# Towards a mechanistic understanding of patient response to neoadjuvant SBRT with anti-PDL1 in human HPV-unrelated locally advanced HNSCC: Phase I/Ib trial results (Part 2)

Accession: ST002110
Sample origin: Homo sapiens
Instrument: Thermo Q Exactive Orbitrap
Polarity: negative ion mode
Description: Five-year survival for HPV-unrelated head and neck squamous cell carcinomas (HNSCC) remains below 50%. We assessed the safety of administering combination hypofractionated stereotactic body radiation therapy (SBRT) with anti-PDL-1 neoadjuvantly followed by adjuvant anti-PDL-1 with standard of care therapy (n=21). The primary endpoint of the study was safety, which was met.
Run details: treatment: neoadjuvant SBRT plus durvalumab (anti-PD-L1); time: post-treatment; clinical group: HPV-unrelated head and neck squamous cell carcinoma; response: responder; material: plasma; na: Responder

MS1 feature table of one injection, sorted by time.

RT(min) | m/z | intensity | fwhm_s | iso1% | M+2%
2.89 | 127.016 | 2.9e4 | 6 | - | -
2.89 | 117.032 | 2.0e4 | 2 | - | -
2.89 | 232.037 | 2.5e4 | 5 | - | -
2.89 | 108.027 | 2.0e4 | 3 | - | -
2.90 | 141.029 | 3.2e4 | 11 | - | -
2.90 | 198.065 | 2.1e4 | 3 | - | -
2.90 | 150.041 | 2.1e4 | 3 | - | -
2.91 | 199.045 | 2.0e4 | 3 | - | -
2.93 | 114.008 | 1.2e5 | 3 | - | -
2.93 | 188.033 | 3.4e4 | 8 | - | -
2.93 | 127.015 | 3.0e4 | 3 | - | -
2.93 | 198.061 | 2.7e4 | 4 | - | -
2.93 | 112.984 | 2.6e4 | 18 | - | -
2.94 | 278.116 | 2.6e4 | 3 | - | -
2.94 | 192.015 | 2.5e4 | 20 | - | -
2.94 | 136.890 | 5.2e4 | 6 | - | -
2.94 | 533.406 | 3.6e4 | 5 | - | -
2.94 | 214.109 | 3.0e4 | 2 | - | -
2.94 | 215.104 | 3.0e4 | 3 | - | -
2.94 | 125.009 | 2.5e4 | 8 | - | -
2.94 | 170.071 | 2.5e4 | 2 | - | -
2.95 | 134.893 | 1.6e5 | 2 | - | -
2.95 | 520.393 | 4.3e4 | 6 | - | -
2.95 | 377.290 | 3.2e4 | 2 | - | -
2.95 | 291.111 | 2.3e4 | 3 | - | -
2.96 | 262.048 | 2.5e4 | 4 | - | -
2.96 | 134.011 | 2.4e4 | 8 | - | -
2.96 | 228.100 | 2.3e4 | 3 | - | -
2.97 | 114.008 | 1.5e5 | 2 | - | -
2.97 | 127.015 | 4.4e4 | 5 | - | -
2.97 | 157.027 | 4.1e4 | 8 | - | -
2.97 | 166.040 | 3.5e4 | 5 | - | -
2.97 | 151.014 | 3.2e4 | 6 | - | -
2.97 | 276.100 | 3.1e4 | 5 | - | -
2.97 | 88.005 | 2.7e4 | 7 | - | -
2.97 | 194.021 | 2.7e4 | 5 | - | -
2.97 | 176.093 | 2.5e4 | 4 | - | -
2.97 | 270.074 | 2.9e4 | 3 | - | -
2.97 | 175.049 | 2.4e4 | 1 | - | -
2.98 | 154.027 | 1.5e5 | 9 | - | -
